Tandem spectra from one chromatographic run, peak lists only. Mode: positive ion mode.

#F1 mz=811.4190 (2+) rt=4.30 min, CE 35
308.2158 : 46
666.1318 : 250
666.9977 : 41
680.0787 : 684
680.9511 : 112
722.3246 : 75
723.0499 : 154
727.7460 : 46
728.5084 : 38
736.6014 : 999
737.4157 : 220
788.1152 : 129
788.9365 : 42
793.1575 : 63
794.0036 : 64
994.3464 : 41
995.3727 : 37
1065.3834 : 82
1066.3857 : 91
1164.4407 : 181
1165.4606 : 158
1166.5325 : 46
1221.4437 : 90
1222.4690 : 101
1223.4803 : 34

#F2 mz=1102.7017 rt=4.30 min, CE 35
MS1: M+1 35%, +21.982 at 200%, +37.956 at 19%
339.3451 : 37
373.2713 : 32
391.1896 : 54
485.2246 : 196
486.3016 : 195
505.2280 : 37
515.1760 : 31
599.1625 : 38
607.3163 : 86
608.2252 : 98
638.2907 : 37
647.1545 : 209
648.3036 : 217
665.1678 : 739
666.2560 : 999
874.8380 : 32
892.2039 : 123
893.2214 : 91
971.5551 : 73
989.3608 : 56
1044.2925 : 407
1083.8033 : 82
1084.5343 : 307

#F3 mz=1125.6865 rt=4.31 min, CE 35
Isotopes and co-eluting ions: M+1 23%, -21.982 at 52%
865.4370 : 31
950.4244 : 33
996.5680 : 79
1039.5934 : 56
1066.6953 : 175
1067.5184 : 999
1068.5833 : 77
1097.6750 : 33
1107.5884 : 287

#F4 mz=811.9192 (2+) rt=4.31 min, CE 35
308.1802 : 60
665.8641 : 79
666.6205 : 210
667.3221 : 40
672.1393 : 46
680.2205 : 728
680.9555 : 583
723.0536 : 343
724.0356 : 50
727.7970 : 41
728.5087 : 65
736.6586 : 869
737.4059 : 999
738.3914 : 55
788.6159 : 253
793.8030 : 166
794.9495 : 38
995.4474 : 68
1065.5260 : 47
1066.4194 : 107
1067.4207 : 60
1164.4385 : 126
1165.4180 : 280
1166.4138 : 206
1167.4735 : 38
1221.5903 : 72
1222.5215 : 163
1223.5168 : 101

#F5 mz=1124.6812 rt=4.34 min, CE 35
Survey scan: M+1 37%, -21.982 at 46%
864.4421 : 31
994.5831 : 33
995.5342 : 77
1038.6614 : 55
1065.4862 : 234
1066.5114 : 999
1067.5521 : 57
1096.6188 : 35
1105.7246 : 75
1106.5576 : 235

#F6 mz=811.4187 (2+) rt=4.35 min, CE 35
308.0764 : 32
666.0488 : 206
666.8488 : 45
679.7768 : 349
680.4120 : 429
722.5580 : 178
723.4019 : 44
728.0528 : 59
736.5747 : 999
737.4084 : 138
788.1401 : 145
789.0085 : 37
793.0189 : 64
794.0086 : 45
994.3081 : 39
1065.3550 : 79
1066.3975 : 57
1164.4666 : 177
1165.4988 : 151
1166.5085 : 45
1221.3750 : 92
1222.4407 : 93
1223.3892 : 30

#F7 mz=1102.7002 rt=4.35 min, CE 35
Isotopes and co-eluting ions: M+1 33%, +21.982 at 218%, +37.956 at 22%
339.1063 : 61
392.2389 : 31
485.3978 : 163
486.2972 : 199
487.1068 : 55
504.2443 : 85
505.2437 : 59
515.4693 : 56
580.3657 : 31
598.2983 : 42
607.3226 : 67
608.1107 : 90
633.3091 : 42
647.2899 : 206
648.2982 : 276
665.3513 : 586
666.2797 : 999
834.6428 : 100
859.8632 : 30
874.9691 : 37
892.2219 : 120
893.2297 : 84
971.4308 : 49
989.0608 : 60
1044.2056 : 302
1084.5071 : 423

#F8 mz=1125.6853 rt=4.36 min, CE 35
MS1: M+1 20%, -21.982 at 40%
996.4834 : 98
1039.4327 : 46
1066.7773 : 181
1067.5807 : 999
1068.6379 : 76
1097.5516 : 41
1107.5457 : 297

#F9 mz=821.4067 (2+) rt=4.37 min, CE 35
396.2604 : 286
478.0432 : 270
583.3754 : 352
647.5075 : 195
648.3674 : 375
658.4258 : 205
659.6142 : 453
668.3177 : 531
669.0111 : 195
677.0738 : 495
682.4650 : 727
690.8374 : 648
693.8709 : 236
724.6927 : 224
734.0362 : 200
739.2646 : 316
804.0084 : 987
804.9886 : 475
1070.3248 : 464
1133.5249 : 999
1134.3611 : 324
1141.4763 : 296
1169.5096 : 430
1170.4364 : 330
1226.4674 : 895
1227.5538 : 449
1246.5444 : 493
1247.5541 : 328

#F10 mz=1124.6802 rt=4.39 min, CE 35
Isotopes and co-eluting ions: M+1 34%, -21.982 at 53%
995.5240 : 95
1038.6041 : 72
1065.7281 : 231
1066.5837 : 999
1067.6870 : 81
1096.6140 : 39
1105.6528 : 35
1106.6056 : 267

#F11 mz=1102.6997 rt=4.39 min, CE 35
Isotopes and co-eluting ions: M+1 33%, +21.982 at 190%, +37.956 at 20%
339.1676 : 42
340.2755 : 50
372.1315 : 44
391.2716 : 30
392.2967 : 42
485.5150 : 143
486.3322 : 139
505.2695 : 59
515.7367 : 31
536.2430 : 31
607.3108 : 66
608.2411 : 79
647.2715 : 167
648.2207 : 219
665.2535 : 576
666.3403 : 999
745.4357 : 35
834.3983 : 31
859.3629 : 33
892.1869 : 78
893.1705 : 79
971.4778 : 31
989.3176 : 51
1044.4236 : 317
1084.4612 : 291

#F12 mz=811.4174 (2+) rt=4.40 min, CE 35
308.1734 : 35
666.0797 : 248
666.9477 : 38
680.0558 : 729
680.8066 : 131
722.6022 : 216
723.3682 : 38
727.6779 : 68
728.4432 : 37
736.5493 : 999
737.3929 : 216
788.0835 : 139
788.8399 : 47
793.1686 : 73
793.9764 : 48
994.3828 : 43
995.3657 : 34
1065.3680 : 102
1066.3772 : 61
1164.4884 : 176
1165.4786 : 158
1166.4019 : 62
1221.4966 : 108
1222.4897 : 79

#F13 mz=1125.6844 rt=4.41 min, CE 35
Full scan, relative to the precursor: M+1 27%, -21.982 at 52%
995.5790 : 39
996.5067 : 75
1039.5715 : 68
1066.4862 : 440
1067.5569 : 999
1068.5886 : 70
1097.6509 : 34
1106.7655 : 155
1107.6196 : 228

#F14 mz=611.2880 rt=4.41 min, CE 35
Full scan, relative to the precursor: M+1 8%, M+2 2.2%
195.1148 : 159
196.1569 : 80
236.1824 : 78
237.2146 : 37
365.2448 : 52
366.2445 : 116
367.2661 : 33
368.1918 : 56
369.1961 : 85
397.2491 : 350
398.2150 : 871
399.2396 : 112
436.1909 : 84
437.1636 : 115
448.2723 : 474
449.2311 : 999
450.2930 : 187
578.1946 : 260
579.3078 : 55
593.2049 : 48

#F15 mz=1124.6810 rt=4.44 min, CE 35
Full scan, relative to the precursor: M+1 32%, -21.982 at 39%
864.4454 : 39
995.5890 : 82
1038.5942 : 62
1065.6482 : 215
1066.5159 : 999
1067.5120 : 92
1096.5670 : 34
1105.6595 : 37
1106.5862 : 249

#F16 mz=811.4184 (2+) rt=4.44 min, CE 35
666.0621 : 251
666.9194 : 31
680.0558 : 662
680.9229 : 138
722.3903 : 103
723.0335 : 109
727.6216 : 43
736.5656 : 999
737.3885 : 212
787.7520 : 86
788.3878 : 75
788.9905 : 44
793.1122 : 83
794.0278 : 48
994.3611 : 45
995.4468 : 30
1065.3815 : 89
1066.4586 : 59
1164.4756 : 196
1165.4739 : 139
1166.3987 : 39
1221.4835 : 94
1222.5262 : 90

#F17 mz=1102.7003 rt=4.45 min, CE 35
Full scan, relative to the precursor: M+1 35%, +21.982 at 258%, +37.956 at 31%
339.1073 : 76
485.1793 : 139
486.1308 : 202
487.2165 : 32
504.3039 : 69
514.1417 : 36
515.1500 : 38
536.3611 : 40
537.1428 : 39
607.3805 : 84
608.3303 : 117
633.3887 : 73
638.3467 : 35
647.2898 : 161
648.3098 : 289
665.2178 : 628
666.1796 : 999
745.3119 : 30
834.1523 : 32
835.1963 : 31
874.3463 : 44
892.2297 : 119
893.2826 : 45
971.4170 : 46
989.5101 : 58
1044.3840 : 280
1074.2404 : 39
1084.4792 : 380

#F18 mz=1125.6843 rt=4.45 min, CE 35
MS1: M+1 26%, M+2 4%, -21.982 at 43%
996.5165 : 63
1039.6472 : 55
1066.7588 : 214
1067.5833 : 999
1068.6978 : 71
1097.5343 : 37
1106.8844 : 48
1107.6080 : 256

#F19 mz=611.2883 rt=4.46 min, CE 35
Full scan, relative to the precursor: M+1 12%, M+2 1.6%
195.0994 : 151
196.1913 : 78
236.1101 : 55
237.1892 : 51
365.2981 : 39
366.2969 : 107
367.2274 : 35
368.2318 : 58
369.1974 : 85
397.1851 : 311
398.2294 : 742
399.2662 : 135
436.1891 : 44
437.0881 : 80
448.1476 : 406
449.1682 : 999
450.2993 : 216
577.7676 : 48
578.3693 : 172
579.2681 : 86
593.3124 : 44

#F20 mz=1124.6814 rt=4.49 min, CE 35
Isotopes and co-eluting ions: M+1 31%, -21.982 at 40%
864.3530 : 37
995.4929 : 75
1038.5116 : 61
1065.5377 : 275
1066.5503 : 999
1067.4921 : 82
1096.5281 : 31
1105.5653 : 65
1106.5857 : 245

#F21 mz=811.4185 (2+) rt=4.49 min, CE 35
308.1611 : 37
666.0919 : 219
666.9453 : 39
680.0364 : 713
680.9547 : 115
722.6096 : 193
723.4579 : 42
727.5483 : 69
736.5555 : 999
737.3790 : 234
787.7667 : 71
788.5187 : 100
793.4332 : 78
994.3305 : 55
995.3876 : 30
1065.3572 : 83
1066.4084 : 61
1164.4148 : 205
1165.4771 : 146
1166.4314 : 39
1221.4766 : 102
1222.4790 : 70
1223.4319 : 31

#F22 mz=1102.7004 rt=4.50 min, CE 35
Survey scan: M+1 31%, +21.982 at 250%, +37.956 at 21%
339.3564 : 54
357.2726 : 39
391.1474 : 50
423.1398 : 37
485.2433 : 191
486.2364 : 206
487.1763 : 84
504.2750 : 70
536.2117 : 31
607.3227 : 59
608.1872 : 64
619.3697 : 35
632.4067 : 34
633.3034 : 40
647.2150 : 194
648.2921 : 169
665.2063 : 534
666.2526 : 999
746.3987 : 44
834.4573 : 48
835.3221 : 37
875.4586 : 44
891.5579 : 40
892.4237 : 62
893.2343 : 118
1044.3456 : 354
1084.5764 : 326

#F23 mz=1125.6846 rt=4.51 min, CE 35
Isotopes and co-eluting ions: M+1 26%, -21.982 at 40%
996.6656 : 79
1039.5201 : 52
1066.4883 : 213
1067.5303 : 999
1068.6025 : 77
1097.4204 : 47
1106.9401 : 51
1107.5765 : 274

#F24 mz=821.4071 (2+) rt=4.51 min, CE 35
379.2614 : 236
396.2720 : 233
478.2606 : 386
583.3041 : 241
648.0740 : 384
668.0359 : 204
668.8727 : 316
676.7602 : 373
682.4470 : 999
690.6873 : 266
702.1747 : 200
724.8922 : 327
733.6508 : 763
791.7091 : 248
799.0134 : 464
803.8142 : 335
804.5031 : 531
962.3198 : 471
1059.4795 : 200
1133.3356 : 385
1134.1633 : 228
1141.5032 : 276
1169.2500 : 521
1170.2634 : 340
1226.3292 : 575
1227.4277 : 460
1246.5187 : 609
1247.6532 : 380

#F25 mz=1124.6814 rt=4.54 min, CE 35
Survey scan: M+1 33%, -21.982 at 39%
864.4558 : 32
995.3896 : 86
1038.6609 : 43
1066.4293 : 999
1067.4634 : 98
1096.6265 : 33
1106.5601 : 204

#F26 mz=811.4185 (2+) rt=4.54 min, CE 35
308.2515 : 48
421.1809 : 36
666.0782 : 360
666.9390 : 63
679.7397 : 564
680.4415 : 651
722.6022 : 262
723.4550 : 41
727.6060 : 78
728.5321 : 37
736.2585 : 804
736.9344 : 999
780.2354 : 32
788.0710 : 276
789.0240 : 44
792.7435 : 40
793.5341 : 119
994.3434 : 68
995.3616 : 40
1065.4045 : 153
1066.4302 : 99
1136.5303 : 45
1164.5112 : 339
1165.4380 : 206
1166.4062 : 69
1221.4341 : 150
1222.5408 : 134
1223.5358 : 39

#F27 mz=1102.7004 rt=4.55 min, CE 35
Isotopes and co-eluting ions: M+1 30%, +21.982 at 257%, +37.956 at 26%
339.2858 : 93
340.3322 : 42
485.4680 : 214
486.3478 : 223
487.2827 : 65
504.1985 : 61
514.1830 : 35
515.0530 : 42
536.2042 : 44
537.2331 : 41
607.2923 : 106
608.2158 : 85
647.2080 : 229
648.2855 : 304
665.2591 : 862
666.3119 : 999
713.4610 : 36
746.5667 : 32
835.0007 : 41
892.5690 : 93
971.3989 : 54
988.1239 : 50
989.3506 : 63
1044.2937 : 349
1074.4038 : 31
1084.4451 : 469

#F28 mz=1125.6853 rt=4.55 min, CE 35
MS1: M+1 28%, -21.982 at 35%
995.6395 : 30
996.6053 : 76
1039.6445 : 62
1066.6375 : 163
1067.5310 : 999
1068.6123 : 66
1097.5449 : 45
1107.5422 : 289

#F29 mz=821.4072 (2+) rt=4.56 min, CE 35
478.1492 : 321
577.6983 : 265
583.2343 : 247
659.4116 : 230
668.3608 : 468
673.9899 : 248
676.9758 : 851
682.6564 : 479
690.8328 : 270
701.9177 : 379
733.6749 : 414
738.8026 : 545
780.4831 : 249
790.6282 : 230
791.5417 : 231
798.8718 : 290
804.1064 : 842
962.3904 : 323
999.2952 : 252
1070.2505 : 488
1133.4459 : 595
1134.3754 : 370
1169.3754 : 862
1226.3358 : 999
1227.5997 : 542
1246.4886 : 538
1247.6364 : 248
1364.6364 : 239

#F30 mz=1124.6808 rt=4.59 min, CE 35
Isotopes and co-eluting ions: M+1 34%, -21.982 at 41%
995.4785 : 95
1038.5413 : 50
1065.7010 : 273
1066.5820 : 999
1067.5146 : 108
1096.5537 : 33
1105.6635 : 53
1106.5786 : 277
1107.5802 : 33

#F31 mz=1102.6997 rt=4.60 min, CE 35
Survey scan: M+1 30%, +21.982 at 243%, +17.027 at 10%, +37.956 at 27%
339.2617 : 85
340.2112 : 35
485.2286 : 176
486.2714 : 151
487.2304 : 34
504.2328 : 40
505.2562 : 45
514.1838 : 42
536.1824 : 47
607.2698 : 87
608.1933 : 72
620.1791 : 34
647.2908 : 159
648.2820 : 225
665.1635 : 589
666.3418 : 999
746.1642 : 32
835.3240 : 30
860.1844 : 32
875.1833 : 31
893.3486 : 80
971.5337 : 91
989.4160 : 57
1043.8746 : 57
1044.4851 : 314
1084.5260 : 257

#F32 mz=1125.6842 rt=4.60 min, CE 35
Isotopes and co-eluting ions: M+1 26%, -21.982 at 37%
995.9415 : 42
996.6265 : 65
1039.5778 : 52
1066.7463 : 264
1067.5597 : 999
1068.6095 : 88
1097.6473 : 33
1106.9657 : 75
1107.5981 : 239

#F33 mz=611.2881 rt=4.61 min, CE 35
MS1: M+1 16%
174.0416 : 32
195.0627 : 139
196.0781 : 86
236.2028 : 77
237.1604 : 40
365.1818 : 54
366.1406 : 130
367.2300 : 46
368.1738 : 77
369.2015 : 106
397.1940 : 372
398.1961 : 842
399.2873 : 209
436.1220 : 83
437.1149 : 150
438.1604 : 33
448.2810 : 489
449.1952 : 999
450.1821 : 235
578.1934 : 263
579.2299 : 90
593.1884 : 51

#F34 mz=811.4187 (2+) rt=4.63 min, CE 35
308.2223 : 36
666.0728 : 250
666.9056 : 37
680.0457 : 609
680.8961 : 137
722.3025 : 67
722.9824 : 141
727.6130 : 50
736.5450 : 999
737.4510 : 154
788.0250 : 145
788.9194 : 62
793.4344 : 106
994.4573 : 52
1065.3807 : 90
1066.4543 : 70
1164.3513 : 186
1165.4001 : 159
1166.3857 : 50
1221.4460 : 106
1222.4585 : 70
1223.4041 : 38

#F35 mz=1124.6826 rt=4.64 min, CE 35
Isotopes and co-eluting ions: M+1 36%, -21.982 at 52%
864.3907 : 41
994.5144 : 39
995.5862 : 85
1038.5819 : 67
1065.5482 : 438
1066.5375 : 999
1067.5927 : 73
1096.4801 : 32
1105.5602 : 101
1106.5466 : 272

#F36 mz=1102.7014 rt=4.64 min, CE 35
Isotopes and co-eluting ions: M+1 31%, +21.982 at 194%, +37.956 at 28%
339.0887 : 47
390.7672 : 36
391.4384 : 36
456.0313 : 48
485.3564 : 133
486.3687 : 199
487.4279 : 40
504.0707 : 48
505.1848 : 63
514.9284 : 35
536.2287 : 91
607.5061 : 94
608.4861 : 75
632.2165 : 35
638.4318 : 42
647.3463 : 170
648.3003 : 287
665.3282 : 866
666.2157 : 999
713.2526 : 38
745.0972 : 38
860.1626 : 41
892.5253 : 73
893.3401 : 84
971.3610 : 82
989.4756 : 53
1044.1853 : 353
1084.5764 : 318

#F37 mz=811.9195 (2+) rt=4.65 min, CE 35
666.0792 : 199
666.9235 : 224
679.8256 : 168
680.5845 : 872
681.3770 : 122
722.8018 : 135
723.5164 : 141
727.9899 : 84
728.9306 : 40
736.6461 : 557
737.3400 : 999
780.2253 : 43
788.2682 : 72
789.0232 : 216
793.1829 : 44
793.7903 : 55
794.4172 : 87
995.4534 : 41
1065.4138 : 57
1066.4403 : 81
1067.5137 : 73
1164.5210 : 87
1165.5217 : 220
1166.4536 : 222
1167.4467 : 57
1221.4946 : 54
1222.4698 : 102
1223.3890 : 133

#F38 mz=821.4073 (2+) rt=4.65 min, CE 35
396.2607 : 299
478.3481 : 446
577.3592 : 284
648.4395 : 465
659.9151 : 306
668.4096 : 962
673.5905 : 514
676.8983 : 360
682.4411 : 909
691.1331 : 531
693.4173 : 288
701.8856 : 268
730.0043 : 395
733.4003 : 412
738.8000 : 750
739.7454 : 272
770.9417 : 375
799.1415 : 906
803.8638 : 999
805.0506 : 503
962.4489 : 530
1133.5227 : 562
1169.5022 : 842
1170.5535 : 318
1226.3650 : 924
1227.2942 : 345
1246.5825 : 834
1247.5458 : 350

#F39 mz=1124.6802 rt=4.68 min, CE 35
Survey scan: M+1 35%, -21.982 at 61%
864.4286 : 42
994.5028 : 63
995.5515 : 79
1037.6548 : 38
1038.5901 : 62
1065.5317 : 557
1066.5110 : 999
1067.5039 : 79
1096.5728 : 42
1105.5830 : 116
1106.5964 : 258

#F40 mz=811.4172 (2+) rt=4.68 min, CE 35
308.2134 : 37
665.7117 : 53
666.4278 : 188
680.1846 : 713
680.9255 : 245
722.6517 : 163
723.4583 : 88
727.9641 : 77
736.2665 : 196
736.9403 : 999
737.8687 : 51
788.2185 : 142
788.9277 : 69
793.0828 : 67
793.8205 : 74
995.5242 : 36
1065.3010 : 58
1066.4092 : 70
1067.5303 : 38
1164.4346 : 128
1165.4656 : 220
1166.4417 : 79
1221.4043 : 55
1222.4500 : 113
1223.3612 : 40

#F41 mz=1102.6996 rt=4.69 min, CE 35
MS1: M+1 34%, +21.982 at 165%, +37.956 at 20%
339.2371 : 78
391.2243 : 36
485.5558 : 216
486.4124 : 174
487.3271 : 34
504.1740 : 46
505.2902 : 40
514.2604 : 55
607.2230 : 72
608.3125 : 56
633.4556 : 38
647.2263 : 197
648.3031 : 180
665.2271 : 727
666.2501 : 999
713.9346 : 38
731.4633 : 32
745.3469 : 36
746.2550 : 32
835.4243 : 38
875.5802 : 31
892.3854 : 67
893.3204 : 56
989.5223 : 61
1044.2793 : 375
1084.4125 : 282

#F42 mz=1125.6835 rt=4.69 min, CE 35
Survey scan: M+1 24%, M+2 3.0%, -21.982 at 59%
996.4863 : 82
1039.6194 : 54
1066.6737 : 169
1067.5472 : 999
1068.5798 : 80
1097.5466 : 48
1107.5404 : 320

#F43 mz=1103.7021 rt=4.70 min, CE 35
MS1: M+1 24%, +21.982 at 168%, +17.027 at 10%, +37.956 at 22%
329.3475 : 69
339.1553 : 57
452.2681 : 45
485.2607 : 129
486.3090 : 393
487.0421 : 138
504.3194 : 41
536.1257 : 61
578.1118 : 47
607.3158 : 85
608.2552 : 82
609.3221 : 37
647.1010 : 194
648.2325 : 399
649.2574 : 208
665.2537 : 348
666.2595 : 834
667.3199 : 999
731.3980 : 99
746.1237 : 63
835.5203 : 96
836.4398 : 66
893.2467 : 188
894.2427 : 182
972.3550 : 55
990.0172 : 40
1045.4420 : 463
1085.4945 : 631

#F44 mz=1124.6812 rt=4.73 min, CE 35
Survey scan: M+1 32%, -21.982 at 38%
864.4553 : 41
994.4868 : 43
995.5154 : 90
1037.6111 : 39
1038.5537 : 60
1065.5520 : 475
1066.5696 : 999
1067.5522 : 75
1096.5958 : 34
1105.5281 : 117
1106.5642 : 243

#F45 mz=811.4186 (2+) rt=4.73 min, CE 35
666.1140 : 203
666.9385 : 81
671.4006 : 32
680.1371 : 689
680.8890 : 138
722.7037 : 163
723.6165 : 59
727.7120 : 77
736.6180 : 999
737.3690 : 287
738.0089 : 46
788.4153 : 190
793.2734 : 34
793.9977 : 45
994.3768 : 38
995.6533 : 43
1065.3168 : 91
1066.4630 : 76
1067.5449 : 31
1164.4514 : 127
1165.4476 : 223
1166.4719 : 60
1221.3673 : 60
1222.4501 : 173
1223.3771 : 49

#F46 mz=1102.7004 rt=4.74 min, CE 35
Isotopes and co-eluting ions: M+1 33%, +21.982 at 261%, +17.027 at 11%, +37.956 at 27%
339.1828 : 71
391.1378 : 32
485.1857 : 143
486.1120 : 142
487.2210 : 79
504.1803 : 49
505.3138 : 38
536.8458 : 45
598.2838 : 32
607.3687 : 79
608.5188 : 59
633.2192 : 32
647.2399 : 255
648.3461 : 287
665.2151 : 724
666.1967 : 999
778.2987 : 34
892.4034 : 76
893.4482 : 62
971.3922 : 57
1044.3154 : 333
1084.5535 : 339

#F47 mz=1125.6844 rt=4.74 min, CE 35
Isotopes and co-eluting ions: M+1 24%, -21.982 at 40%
996.5697 : 68
1039.4567 : 46
1067.4498 : 999
1068.5598 : 73
1097.5902 : 33
1107.5779 : 247

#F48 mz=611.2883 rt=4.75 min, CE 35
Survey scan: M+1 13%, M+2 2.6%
195.0869 : 145
196.0797 : 84
236.2409 : 55
365.2456 : 64
366.2285 : 127
367.2592 : 47
368.1827 : 47
369.1734 : 90
397.2542 : 401
398.2207 : 730
399.2427 : 191
435.2937 : 33
436.1900 : 81
437.1318 : 125
448.1516 : 438
449.1725 : 999
450.2348 : 214
578.2364 : 228
579.2747 : 61
592.1898 : 33
593.1700 : 53

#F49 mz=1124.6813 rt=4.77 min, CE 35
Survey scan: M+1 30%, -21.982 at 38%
864.4225 : 30
994.5623 : 58
995.5093 : 87
1037.5208 : 39
1038.4982 : 54
1065.5730 : 592
1066.5486 : 999
1067.6393 : 64
1096.6609 : 38
1105.5704 : 129
1106.5833 : 252

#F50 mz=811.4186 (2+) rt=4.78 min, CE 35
308.2534 : 47
538.2865 : 44
666.0595 : 345
666.9944 : 87
671.6904 : 43
680.0735 : 999
680.9866 : 190
722.6443 : 283
723.4341 : 57
727.5894 : 68
728.4472 : 49
736.2027 : 758
736.8521 : 817
737.4549 : 294
780.1681 : 45
787.7860 : 131
788.3940 : 175
793.1332 : 108
994.4227 : 73
995.4547 : 36
1065.3971 : 139
1066.4336 : 99
1164.4011 : 294
1165.4182 : 194
1166.5311 : 59
1221.4774 : 142
1222.4662 : 130
1223.4629 : 48

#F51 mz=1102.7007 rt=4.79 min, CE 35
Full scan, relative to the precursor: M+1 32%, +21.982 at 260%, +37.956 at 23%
339.1240 : 40
340.3665 : 35
372.9440 : 35
391.3097 : 36
485.4553 : 242
486.2847 : 158
487.2322 : 77
504.8863 : 41
514.2165 : 42
598.5571 : 76
607.3215 : 55
608.2592 : 138
633.2081 : 41
647.3518 : 151
648.3701 : 284
665.3201 : 751
666.2851 : 999
834.7433 : 41
858.5366 : 33
860.3800 : 71
876.4304 : 39
892.3998 : 95
893.5691 : 52
971.4407 : 53
989.4165 : 84
1044.2003 : 374
1074.6836 : 72
1084.4641 : 338

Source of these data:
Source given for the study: Spinacia oleracea
Mass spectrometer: LTQ-FT (Thermo Fisher Scientific)
Run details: treatment: no film; tissue: leaf; cultivar: Nihon; organism: Spinacia oleracea
